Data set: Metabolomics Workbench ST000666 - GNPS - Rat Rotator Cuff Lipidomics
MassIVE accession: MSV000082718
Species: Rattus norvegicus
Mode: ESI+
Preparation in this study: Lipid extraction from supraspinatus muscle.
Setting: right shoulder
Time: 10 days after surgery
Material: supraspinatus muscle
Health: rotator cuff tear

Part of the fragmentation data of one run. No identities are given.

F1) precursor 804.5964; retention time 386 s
788.5950 -> I=1000; 774.5414 -> I=254; 761.4384 -> I=32; 746.5679 -> I=422; 745.4726 -> I=99; 649.5195 -> I=59; 621.4835 -> I=98; 605.5488 -> I=80; 184.0734 -> I=233

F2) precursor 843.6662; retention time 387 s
834.5999 -> I=536; 785.5871 -> I=1000; 784.5828 -> I=89; 184.0740 -> I=319

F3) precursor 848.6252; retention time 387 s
848.6254 -> I=157; 790.5723 -> I=1000; 785.5868 -> I=170; 184.0740 -> I=125

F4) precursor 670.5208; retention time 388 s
670.5239 -> I=521; 545.4938 -> I=66; 237.0815 -> I=287; 195.0350 -> I=1000; 126.0229 -> I=86

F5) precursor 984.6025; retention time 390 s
984.6049 -> I=70; 812.6038 -> I=1000; 811.6015 -> I=43; 790.5699 -> I=295; 753.4800 -> I=63; 184.0731 -> I=127

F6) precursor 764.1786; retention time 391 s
754.5846 -> I=543; 754.5347 -> I=146; 742.5690 -> I=375; 695.5134 -> I=127; 613.5143 -> I=63; 601.5162 -> I=1000; 599.4990 -> I=86; 571.5190 -> I=95; 570.5209 -> I=42; 184.0716 -> I=65

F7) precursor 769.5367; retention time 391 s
766.5734 -> I=360; 625.5163 -> I=55; 526.3262 -> I=70; 480.3423 -> I=38; 186.0766 -> I=101; 185.0753 -> I=143; 184.0725 -> I=1000

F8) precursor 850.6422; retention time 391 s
850.6337 -> I=54; 846.6013 -> I=350; 816.5880 -> I=1000; 792.5864 -> I=513; 786.4736 -> I=121; 184.0721 -> I=290

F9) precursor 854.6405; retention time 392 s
854.6365 -> I=195; 846.5981 -> I=82; 816.5897 -> I=224; 796.5826 -> I=1000; 792.5831 -> I=213; 184.0720 -> I=180

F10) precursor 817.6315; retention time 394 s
815.0088 -> I=37; 759.5683 -> I=82; 758.5679 -> I=918; 185.0754 -> I=113; 184.0728 -> I=1000

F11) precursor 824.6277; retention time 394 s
817.5930 -> I=723; 766.5726 -> I=1000; 184.0728 -> I=327

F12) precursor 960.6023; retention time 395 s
960.5955 -> I=159; 860.6140 -> I=691; 824.6093 -> I=181; 817.5831 -> I=49; 766.5721 -> I=1000; 184.0720 -> I=193

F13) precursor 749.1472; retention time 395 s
674.5115 -> I=36; 608.5107 -> I=108; 607.5084 -> I=174; 508.2815 -> I=87; 386.2776 -> I=267; 385.2742 -> I=1000; 365.2650 -> I=90; 364.2618 -> I=485; 279.2686 -> I=34; 266.2845 -> I=60

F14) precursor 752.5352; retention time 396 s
752.5444 -> I=686; 749.5300 -> I=562; 748.5256 -> I=648; 611.5236 -> I=122; 608.5078 -> I=103; 607.5082 -> I=139; 386.2771 -> I=414; 385.2747 -> I=1000; 364.2610 -> I=410; 266.2859 -> I=121

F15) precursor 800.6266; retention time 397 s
796.5862 -> I=1000; 742.5739 -> I=364; 184.0736 -> I=353

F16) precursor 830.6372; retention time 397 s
830.6372 -> I=93; 800.6090 -> I=988; 796.5860 -> I=819; 772.5871 -> I=484; 742.5728 -> I=1000; 184.0734 -> I=344

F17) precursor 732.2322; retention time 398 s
724.5264 -> I=1000; 706.5113 -> I=51; 583.5089 -> I=235; 364.2603 -> I=519; 361.2729 -> I=1000; 279.2668 -> I=78; 269.2271 -> I=62; 266.2831 -> I=132; 203.1790 -> I=60; 184.0723 -> I=627

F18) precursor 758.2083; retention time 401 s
700.5234 -> I=1000; 559.5050 -> I=168; 388.2577 -> I=71; 364.2581 -> I=153; 337.2702 -> I=430; 313.2704 -> I=133; 311.2552 -> I=59; 184.0699 -> I=743

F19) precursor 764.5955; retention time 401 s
764.5958 -> I=1000; 762.5903 -> I=180; 623.5092 -> I=13; 579.5306 -> I=9; 187.0777 -> I=16; 186.0746 -> I=84; 185.0735 -> I=108; 184.0702 -> I=256

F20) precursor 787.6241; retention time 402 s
785.1124 -> I=46; 764.5956 -> I=607; 763.5919 -> I=59; 185.0732 -> I=153; 184.0703 -> I=1000

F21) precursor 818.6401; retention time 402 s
787.6015 -> I=91; 760.5820 -> I=1000; 184.0703 -> I=290

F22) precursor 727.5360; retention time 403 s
727.5373 -> I=1000; 706.5728 -> I=427; 692.5225 -> I=142; 586.5252 -> I=261; 551.5037 -> I=355; 365.2653 -> I=54; 364.2793 -> I=76; 363.2791 -> I=108; 362.2745 -> I=96; 184.0718 -> I=95

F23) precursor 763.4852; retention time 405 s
761.1755 -> I=87; 622.5266 -> I=280; 387.2886 -> I=198; 386.2767 -> I=694; 385.2733 -> I=608; 379.2794 -> I=254; 378.2756 -> I=328; 186.0766 -> I=269; 185.0753 -> I=383; 184.0722 -> I=1000

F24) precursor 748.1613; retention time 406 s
607.5050 -> I=167; 510.2945 -> I=1000; 508.2811 -> I=30; 385.2717 -> I=745; 364.2595 -> I=342; 266.2838 -> I=33; 184.0720 -> I=516

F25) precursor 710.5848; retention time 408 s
710.5912 -> I=292; 520.5048 -> I=885; 502.4932 -> I=49; 282.2782 -> I=121; 264.2668 -> I=1000; 252.2670 -> I=83

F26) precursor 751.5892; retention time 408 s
728.5477 -> I=476; 726.5411 -> I=372; 610.5255 -> I=813; 391.2791 -> I=474; 390.2762 -> I=555; 388.2917 -> I=1000; 387.2885 -> I=781; 364.2608 -> I=392; 362.2761 -> I=703; 361.2729 -> I=696

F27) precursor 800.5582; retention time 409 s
800.5566 -> I=166; 786.5999 -> I=514; 385.2721 -> I=38; 184.0726 -> I=1000

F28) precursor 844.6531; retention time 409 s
844.6476 -> I=174; 834.6005 -> I=1000; 786.5994 -> I=905; 184.0719 -> I=432

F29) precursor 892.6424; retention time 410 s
892.6550 -> I=55; 856.5828 -> I=161; 844.6467 -> I=146; 834.6013 -> I=540; 786.5996 -> I=1000; 184.0724 -> I=68

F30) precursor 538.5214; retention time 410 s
520.5052 -> I=1000; 502.4892 -> I=100; 301.0550 -> I=57; 282.2810 -> I=110; 264.2668 -> I=871; 252.2639 -> I=71

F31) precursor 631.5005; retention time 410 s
538.5104 -> I=92; 538.1718 -> I=51; 521.1368 -> I=48; 520.5076 -> I=941; 502.4993 -> I=148; 490.4973 -> I=56; 286.2488 -> I=45; 282.2769 -> I=146; 264.2665 -> I=1000; 252.2637 -> I=48

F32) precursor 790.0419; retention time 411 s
787.1102 -> I=42; 186.0762 -> I=209; 185.0751 -> I=350; 184.0722 -> I=1000

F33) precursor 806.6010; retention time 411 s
806.5975 -> I=873; 789.6088 -> I=1000; 788.6080 -> I=41; 186.0768 -> I=38; 185.0756 -> I=61; 184.0718 -> I=348

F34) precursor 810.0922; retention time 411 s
806.5983 -> I=1000; 789.6074 -> I=564; 184.0722 -> I=780

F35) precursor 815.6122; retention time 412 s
815.6118 -> I=178; 810.5973 -> I=456; 524.3721 -> I=37; 184.0720 -> I=1000

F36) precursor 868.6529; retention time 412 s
868.6528 -> I=203; 860.6113 -> I=122; 832.5801 -> I=182; 810.5987 -> I=1000; 649.5142 -> I=32; 184.0720 -> I=118

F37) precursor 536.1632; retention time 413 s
536.1619 -> I=1000; 519.1334 -> I=363; 503.1067 -> I=526; 415.0482 -> I=383; 415.0300 -> I=236; 299.0820 -> I=175; 299.0606 -> I=581; 281.0515 -> I=857; 149.0457 -> I=310; 147.0628 -> I=267

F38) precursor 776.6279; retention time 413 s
718.5732 -> I=111; 651.5333 -> I=1000; 635.5386 -> I=262; 510.2966 -> I=51; 416.2917 -> I=63; 390.2760 -> I=333; 387.2891 -> I=711; 361.2724 -> I=78; 184.0729 -> I=78

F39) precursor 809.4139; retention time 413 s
750.5100 -> I=73; 651.5330 -> I=1000; 626.5175 -> I=52; 184.0728 -> I=106

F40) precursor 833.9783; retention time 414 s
814.6189 -> I=1000; 814.5410 -> I=103; 813.6146 -> I=85; 810.5953 -> I=32; 774.5114 -> I=92; 673.5101 -> I=33; 650.5225 -> I=84; 185.0760 -> I=35; 184.0731 -> I=118

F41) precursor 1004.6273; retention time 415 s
1004.6292 -> I=259; 833.5820 -> I=658; 814.6158 -> I=343; 814.5295 -> I=32; 810.5986 -> I=1000; 774.5105 -> I=117; 650.5201 -> I=100; 184.0725 -> I=135

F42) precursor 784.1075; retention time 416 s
627.5339 -> I=1000; 395.3172 -> I=37; 341.3054 -> I=340; 330.2802 -> I=36; 184.0734 -> I=63

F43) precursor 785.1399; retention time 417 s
783.5805 -> I=871; 627.5324 -> I=1000; 341.3037 -> I=100; 185.0772 -> I=40; 184.0731 -> I=495

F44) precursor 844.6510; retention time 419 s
844.6501 -> I=202; 836.6152 -> I=210; 786.5975 -> I=1000; 184.0724 -> I=201

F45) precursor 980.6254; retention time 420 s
980.6246 -> I=143; 844.6511 -> I=68; 786.5975 -> I=1000; 184.0721 -> I=101

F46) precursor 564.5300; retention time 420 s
564.5297 -> I=135; 546.5214 -> I=1000; 528.5127 -> I=91; 516.5199 -> I=51; 280.2626 -> I=95; 264.2670 -> I=78; 262.2524 -> I=791; 250.2534 -> I=60

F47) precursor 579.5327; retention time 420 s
579.5343 -> I=848; 564.5359 -> I=39; 546.5226 -> I=1000; 528.5130 -> I=70; 516.5095 -> I=52; 284.2948 -> I=42; 280.2618 -> I=85; 264.2693 -> I=57; 262.2510 -> I=849; 250.2516 -> I=61

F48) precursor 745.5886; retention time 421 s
745.5820 -> I=900; 743.2235 -> I=32; 604.5355 -> I=1000; 603.5337 -> I=264; 185.0757 -> I=75; 184.0730 -> I=376

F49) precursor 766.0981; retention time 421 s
745.5912 -> I=297; 604.5367 -> I=1000; 603.5290 -> I=99; 388.2926 -> I=40; 387.2882 -> I=31; 185.0761 -> I=58; 184.0732 -> I=325

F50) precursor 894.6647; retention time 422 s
894.6674 -> I=179; 862.6306 -> I=1000; 836.6129 -> I=794; 826.6177 -> I=280; 796.5969 -> I=112; 768.5582 -> I=45; 655.5544 -> I=69; 627.5347 -> I=50; 184.0728 -> I=232

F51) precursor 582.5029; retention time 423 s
582.5077 -> I=242; 547.4716 -> I=499; 337.2734 -> I=136; 313.2753 -> I=251; 311.2580 -> I=114; 309.2412 -> I=115; 285.2433 -> I=160; 195.0358 -> I=1000

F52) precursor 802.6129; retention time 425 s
802.6238 -> I=826; 797.6221 -> I=272; 744.5891 -> I=1000; 603.5333 -> I=40; 184.0734 -> I=232

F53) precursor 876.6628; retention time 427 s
876.6517 -> I=148; 848.6144 -> I=1000; 824.6142 -> I=257; 818.6029 -> I=817; 816.5092 -> I=49; 184.0728 -> I=246

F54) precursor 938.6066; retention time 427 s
938.6116 -> I=111; 876.6594 -> I=124; 848.6144 -> I=343; 824.6154 -> I=102; 818.6014 -> I=1000; 816.5101 -> I=49; 744.5853 -> I=425; 184.0725 -> I=156

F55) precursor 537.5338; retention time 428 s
537.5282 -> I=1000; 519.5237 -> I=31; 310.3139 -> I=16; 282.2761 -> I=235; 271.2790 -> I=45; 267.2780 -> I=30; 266.2741 -> I=168; 265.2904 -> I=45; 265.2738 -> I=249; 264.2683 -> I=67

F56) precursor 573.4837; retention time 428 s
573.4851 -> I=1000; 537.5334 -> I=891; 519.5247 -> I=109; 299.3112 -> I=118; 283.2873 -> I=69; 282.2804 -> I=404; 267.2755 -> I=106; 266.2760 -> I=191; 265.2776 -> I=181; 264.2656 -> I=133

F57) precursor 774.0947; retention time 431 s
759.6360 -> I=1000; 759.5626 -> I=81; 741.6300 -> I=31; 618.5544 -> I=36; 184.0738 -> I=628

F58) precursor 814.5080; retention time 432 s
814.5010 -> I=159; 798.6146 -> I=93; 798.5396 -> I=1000; 771.4642 -> I=32; 755.4962 -> I=289; 657.5200 -> I=102; 367.1945 -> I=58; 185.0768 -> I=44; 184.0733 -> I=208

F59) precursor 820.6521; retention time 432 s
814.6205 -> I=43; 762.5984 -> I=1000; 184.0737 -> I=316

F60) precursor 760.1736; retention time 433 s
184.0732 -> I=1000

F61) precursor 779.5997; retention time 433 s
760.5823 -> I=112; 759.6356 -> I=378; 638.5576 -> I=1000; 393.2949 -> I=197; 392.2919 -> I=182; 390.3071 -> I=144; 389.3041 -> I=106; 388.2914 -> I=402; 387.2863 -> I=434; 386.2777 -> I=143

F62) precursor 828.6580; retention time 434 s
785.6481 -> I=1000; 770.6044 -> I=668; 726.5137 -> I=113; 602.5178 -> I=82; 580.5376 -> I=35; 184.0733 -> I=279

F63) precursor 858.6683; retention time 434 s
858.6642 -> I=212; 828.6427 -> I=226; 828.5654 -> I=52; 800.6142 -> I=921; 785.6517 -> I=233; 785.5880 -> I=258; 770.6035 -> I=1000; 726.5136 -> I=40; 184.0732 -> I=239

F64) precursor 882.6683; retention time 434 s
882.6684 -> I=141; 858.6666 -> I=120; 858.5952 -> I=194; 828.6451 -> I=81; 824.6133 -> I=390; 800.6145 -> I=1000; 785.6466 -> I=66; 785.5844 -> I=87; 770.6044 -> I=240; 184.0733 -> I=150

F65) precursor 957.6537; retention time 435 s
882.6718 -> I=38; 824.6148 -> I=129; 800.6111 -> I=85; 770.6019 -> I=31; 763.6022 -> I=1000; 762.5972 -> I=173; 184.0735 -> I=129

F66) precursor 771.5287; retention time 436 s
762.5999 -> I=614; 630.5516 -> I=174; 185.0761 -> I=72; 184.0734 -> I=1000

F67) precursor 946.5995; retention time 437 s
811.6656 -> I=1000; 811.5980 -> I=235; 793.6565 -> I=35; 752.5506 -> I=196; 628.5373 -> I=62; 361.2723 -> I=33; 195.0350 -> I=33; 184.0734 -> I=569

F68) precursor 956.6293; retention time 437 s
956.6288 -> I=349; 946.5823 -> I=128; 811.6655 -> I=291; 811.6053 -> I=80; 762.5989 -> I=1000; 752.5560 -> I=150; 361.2748 -> I=33; 184.0733 -> I=137

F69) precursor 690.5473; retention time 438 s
690.5392 -> I=982; 684.5584 -> I=313; 667.5331 -> I=274; 634.5406 -> I=625; 617.5115 -> I=822; 599.5041 -> I=1000; 378.2784 -> I=217; 337.2752 -> I=819; 313.2744 -> I=348; 299.2588 -> I=192

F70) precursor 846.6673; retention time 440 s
846.6680 -> I=206; 790.6216 -> I=66; 788.6149 -> I=1000; 184.0741 -> I=130

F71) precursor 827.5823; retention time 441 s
800.5656 -> I=1000; 768.4991 -> I=32; 757.5093 -> I=157; 659.5386 -> I=59; 197.0804 -> I=41; 184.0734 -> I=83

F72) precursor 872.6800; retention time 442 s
872.6795 -> I=196; 827.6031 -> I=555; 814.6282 -> I=1000; 800.6097 -> I=70; 800.5561 -> I=141; 768.5010 -> I=30; 184.0728 -> I=163

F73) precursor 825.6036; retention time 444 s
825.6099 -> I=579; 818.5930 -> I=1000; 814.6283 -> I=877; 807.5916 -> I=40; 760.5850 -> I=103; 677.5417 -> I=61; 197.0802 -> I=63; 184.0730 -> I=197

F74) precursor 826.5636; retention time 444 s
818.5861 -> I=1000; 814.6269 -> I=902; 807.5994 -> I=69; 768.5687 -> I=55; 767.5746 -> I=80; 767.5042 -> I=96; 760.5833 -> I=88; 677.5495 -> I=59; 197.0822 -> I=98; 184.0738 -> I=249

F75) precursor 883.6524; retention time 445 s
883.6467 -> I=663; 826.6070 -> I=1000; 825.6101 -> I=282; 818.5829 -> I=240; 814.6319 -> I=197; 767.4957 -> I=55; 766.5056 -> I=31; 760.5727 -> I=31; 184.0734 -> I=69

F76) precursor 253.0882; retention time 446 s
253.0892 -> I=79; 195.0365 -> I=1000; 116.9688 -> I=306; 59.0642 -> I=344

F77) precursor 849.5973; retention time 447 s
849.6091 -> I=1000; 791.5975 -> I=253; 790.6196 -> I=38; 664.6187 -> I=12; 626.6083 -> I=222; 626.5189 -> I=23; 588.5292 -> I=353; 386.2779 -> I=17; 385.2709 -> I=18; 184.0733 -> I=46

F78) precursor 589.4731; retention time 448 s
589.4758 -> I=514; 584.5222 -> I=145; 549.5406 -> I=137; 549.4839 -> I=1000; 522.5920 -> I=67; 339.2923 -> I=57; 313.2725 -> I=379; 311.2568 -> I=246; 285.2410 -> I=56; 264.2679 -> I=43

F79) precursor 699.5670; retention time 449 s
663.5731 -> I=79; 663.4910 -> I=425; 663.4540 -> I=78; 638.6044 -> I=1000; 589.5341 -> I=270; 589.4707 -> I=219; 549.4908 -> I=261; 313.2730 -> I=89; 311.2972 -> I=159; 283.2625 -> I=98

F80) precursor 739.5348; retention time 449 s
716.5562 -> I=1000; 663.4991 -> I=298; 638.6057 -> I=424; 638.5715 -> I=145; 601.5086 -> I=157; 589.5397 -> I=140; 589.4786 -> I=156; 378.2778 -> I=201; 339.2900 -> I=352; 325.2736 -> I=230

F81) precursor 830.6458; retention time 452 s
830.6429 -> I=779; 799.6622 -> I=1000; 799.5427 -> I=54; 772.6023 -> I=132; 771.4888 -> I=31; 658.5772 -> I=46; 631.5623 -> I=60; 184.0728 -> I=162

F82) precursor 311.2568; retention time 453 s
311.2566 -> I=221; 237.0824 -> I=359; 195.0358 -> I=1000

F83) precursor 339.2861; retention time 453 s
339.2880 -> I=1000; 311.2873 -> I=42; 311.2571 -> I=238; 265.2485 -> I=27; 247.2422 -> I=29; 237.0822 -> I=236; 195.0355 -> I=385; 135.1188 -> I=30; 57.0738 -> I=23; 55.0588 -> I=35

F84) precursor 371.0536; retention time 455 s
371.0524 -> I=314; 337.2726 -> I=1000; 329.0070 -> I=73; 268.9501 -> I=34; 195.0354 -> I=657; 116.9684 -> I=44

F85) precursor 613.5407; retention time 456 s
613.5490 -> I=185; 593.5080 -> I=432; 578.5118 -> I=367; 575.5023 -> I=767; 371.0531 -> I=370; 339.2837 -> I=230; 337.2739 -> I=1000; 314.2757 -> I=138; 313.2742 -> I=521; 195.0346 -> I=228

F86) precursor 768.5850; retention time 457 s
768.5829 -> I=854; 746.6026 -> I=1000; 709.5114 -> I=133; 627.5302 -> I=126; 184.0731 -> I=377

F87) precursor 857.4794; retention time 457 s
857.4796 -> I=1000; 822.6388 -> I=372; 768.5833 -> I=97; 763.5797 -> I=20; 746.6040 -> I=40; 709.5088 -> I=21; 195.0355 -> I=575; 184.0723 -> I=27

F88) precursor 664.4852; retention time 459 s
608.3938 -> I=1000; 607.3903 -> I=408; 552.3305 -> I=675; 551.3273 -> I=589; 496.2680 -> I=612; 495.2650 -> I=947; 440.2057 -> I=155; 439.2025 -> I=371; 383.1397 -> I=146; 327.0789 -> I=66

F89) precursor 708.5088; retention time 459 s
708.5074 -> I=643; 686.5669 -> I=1000; 686.4335 -> I=579; 669.5431 -> I=656; 664.4574 -> I=283; 663.4520 -> I=286; 651.5341 -> I=275; 608.3928 -> I=195; 387.2886 -> I=474; 339.2881 -> I=690

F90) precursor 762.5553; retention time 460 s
726.5388 -> I=727; 708.5065 -> I=170; 704.5577 -> I=90; 686.5739 -> I=115; 686.4367 -> I=102; 685.4305 -> I=151; 683.4985 -> I=123; 669.5383 -> I=91; 663.4527 -> I=116; 184.0731 -> I=1000

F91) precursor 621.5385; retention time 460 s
621.5351 -> I=1000; 603.5883 -> I=451; 603.5211 -> I=599; 603.0296 -> I=62; 591.5842 -> I=131; 282.2770 -> I=69; 265.2708 -> I=289; 264.2679 -> I=387; 253.2726 -> I=61; 252.2686 -> I=86

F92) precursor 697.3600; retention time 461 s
697.3632 -> I=740; 657.5375 -> I=82; 657.4863 -> I=1000; 621.5997 -> I=543; 621.5345 -> I=260; 603.5879 -> I=105; 603.5176 -> I=141; 591.5942 -> I=36; 323.3246 -> I=37; 264.2697 -> I=63

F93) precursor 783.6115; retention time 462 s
783.6034 -> I=1000; 780.5852 -> I=149; 642.5864 -> I=163; 621.5968 -> I=44; 603.5879 -> I=104; 392.2928 -> I=28; 389.3040 -> I=71; 265.2711 -> I=22; 264.2680 -> I=40; 184.0726 -> I=79

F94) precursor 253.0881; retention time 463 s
253.0890 -> I=55; 195.0356 -> I=1000; 116.9681 -> I=385; 59.0635 -> I=427

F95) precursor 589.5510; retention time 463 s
589.5544 -> I=1000; 580.5447 -> I=670; 565.5617 -> I=167; 562.5540 -> I=913; 544.5453 -> I=124; 371.0533 -> I=200; 307.2973 -> I=289; 282.2800 -> I=163; 264.2684 -> I=636; 195.0355 -> I=559

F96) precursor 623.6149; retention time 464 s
623.6188 -> I=524; 620.5947 -> I=1000; 620.5378 -> I=929; 602.5912 -> I=208; 602.5253 -> I=577; 598.5389 -> I=187; 589.5560 -> I=612; 563.5019 -> I=558; 562.5570 -> I=282; 264.2694 -> I=446

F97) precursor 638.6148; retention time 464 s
623.6187 -> I=259; 623.5037 -> I=192; 620.5957 -> I=521; 620.5338 -> I=445; 603.5246 -> I=1000; 602.5904 -> I=191; 602.5266 -> I=234; 589.5605 -> I=205; 563.5029 -> I=198; 264.2677 -> I=216

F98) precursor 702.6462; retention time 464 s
702.6562 -> I=211; 677.5514 -> I=1000; 660.5323 -> I=149; 638.5949 -> I=152; 620.6017 -> I=128; 603.5275 -> I=271; 600.5119 -> I=164; 380.2884 -> I=306; 379.2840 -> I=275; 339.2911 -> I=98

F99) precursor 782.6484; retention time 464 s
721.5060 -> I=1000; 677.5579 -> I=150; 641.5861 -> I=882; 620.5959 -> I=84; 604.6066 -> I=45; 603.5258 -> I=40; 602.5847 -> I=216; 390.3080 -> I=55; 264.2681 -> I=104; 184.0730 -> I=664

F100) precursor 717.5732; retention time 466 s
676.5480 -> I=1000; 659.5270 -> I=142; 616.1763 -> I=140; 599.4976 -> I=179; 568.5662 -> I=79; 445.3626 -> I=79; 407.3133 -> I=65; 381.2987 -> I=138; 379.2835 -> I=423; 217.0186 -> I=63

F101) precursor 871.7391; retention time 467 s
845.6816 -> I=225; 845.5875 -> I=49; 845.5411 -> I=32; 815.6857 -> I=586; 813.6824 -> I=1000; 787.6661 -> I=729; 184.0731 -> I=295; 59.0642 -> I=64

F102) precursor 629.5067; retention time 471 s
629.5143 -> I=393; 600.5149 -> I=137; 586.5377 -> I=166; 551.5004 -> I=1000; 383.3145 -> I=35; 355.2840 -> I=40; 327.2519 -> I=61; 313.2730 -> I=638

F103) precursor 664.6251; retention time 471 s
664.6160 -> I=103; 647.5416 -> I=135; 646.6110 -> I=178; 629.5106 -> I=949; 608.3909 -> I=174; 586.5440 -> I=177; 552.3369 -> I=145; 551.5013 -> I=1000; 379.2793 -> I=67; 313.2730 -> I=477

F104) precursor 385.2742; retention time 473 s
385.2724 -> I=483; 313.2730 -> I=1000; 195.0358 -> I=194

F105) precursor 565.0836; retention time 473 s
565.0837 -> I=50; 385.2727 -> I=291; 371.0528 -> I=1000; 329.0068 -> I=98; 313.2727 -> I=377; 310.9969 -> I=36; 268.9481 -> I=32; 195.0346 -> I=306

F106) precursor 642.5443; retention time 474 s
642.5475 -> I=128; 625.5145 -> I=50; 604.6006 -> I=202; 604.5449 -> I=56; 591.4949 -> I=1000; 551.5096 -> I=51; 385.2716 -> I=385; 371.0526 -> I=84; 264.2678 -> I=98; 240.2685 -> I=42

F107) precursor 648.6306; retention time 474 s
642.5428 -> I=349; 630.6192 -> I=245; 625.5289 -> I=53; 625.5070 -> I=49; 604.5933 -> I=128; 591.4925 -> I=1000; 385.2735 -> I=663; 371.0518 -> I=78; 264.2695 -> I=139; 240.2681 -> I=61

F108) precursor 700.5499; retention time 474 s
700.5433 -> I=1000; 648.5004 -> I=378; 642.5362 -> I=350; 630.6208 -> I=407; 618.5082 -> I=431; 604.6008 -> I=241; 591.4890 -> I=941; 385.2749 -> I=693; 355.2815 -> I=205; 264.2681 -> I=344

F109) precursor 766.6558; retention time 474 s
766.6520 -> I=1000; 700.5473 -> I=145; 700.5081 -> I=133; 648.5109 -> I=114; 630.6124 -> I=113; 618.5121 -> I=156; 591.4914 -> I=223; 385.2739 -> I=96; 264.2672 -> I=195; 184.0721 -> I=131

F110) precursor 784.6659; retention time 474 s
784.6584 -> I=277; 766.6539 -> I=1000; 766.5670 -> I=176; 618.5115 -> I=58; 604.5992 -> I=259; 591.4942 -> I=64; 586.5886 -> I=88; 309.2772 -> I=50; 264.2678 -> I=224; 184.0724 -> I=303

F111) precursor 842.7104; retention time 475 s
810.6027 -> I=1000; 792.6640 -> I=200; 784.5805 -> I=138; 766.6497 -> I=59; 751.5752 -> I=48; 630.6146 -> I=83; 616.1750 -> I=43; 264.2679 -> I=48; 184.0726 -> I=226

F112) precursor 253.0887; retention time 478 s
253.0890 -> I=65; 195.0360 -> I=1000; 152.9884 -> I=35; 134.9787 -> I=35; 116.9688 -> I=404; 59.0639 -> I=422

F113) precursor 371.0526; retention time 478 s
371.0537 -> I=413; 339.2891 -> I=1000; 329.0075 -> I=105; 310.9980 -> I=47; 268.9490 -> I=37; 195.0359 -> I=378; 116.9687 -> I=52

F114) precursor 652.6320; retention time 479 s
633.4827 -> I=133; 617.5098 -> I=455; 575.5018 -> I=582; 547.4693 -> I=148; 407.3148 -> I=109; 381.2997 -> I=147; 379.2845 -> I=1000; 355.2847 -> I=678; 353.2686 -> I=56; 263.2372 -> I=98

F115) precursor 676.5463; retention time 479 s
676.5363 -> I=1000; 669.5386 -> I=514; 653.5508 -> I=789; 616.1767 -> I=175; 576.5058 -> I=209; 380.2861 -> I=172; 379.2816 -> I=134; 356.2884 -> I=114; 355.2841 -> I=128; 341.3064 -> I=99

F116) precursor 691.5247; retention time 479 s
691.5222 -> I=1000; 676.5364 -> I=906; 669.5394 -> I=350; 653.5479 -> I=419; 616.1761 -> I=166; 576.5100 -> I=123; 380.2868 -> I=53; 379.2860 -> I=62; 355.2836 -> I=126; 341.3058 -> I=60

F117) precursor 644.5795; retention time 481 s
627.5330 -> I=111; 620.5245 -> I=49; 602.5852 -> I=648; 584.5753 -> I=51; 550.6268 -> I=585; 387.2890 -> I=1000; 361.2728 -> I=133; 264.2693 -> I=203; 262.2523 -> I=45; 240.2681 -> I=59

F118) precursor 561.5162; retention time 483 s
561.5219 -> I=1000; 305.2817 -> I=158; 133.1188 -> I=42; 71.0879 -> I=15; 69.0799 -> I=30; 57.0717 -> I=96; 55.0618 -> I=54
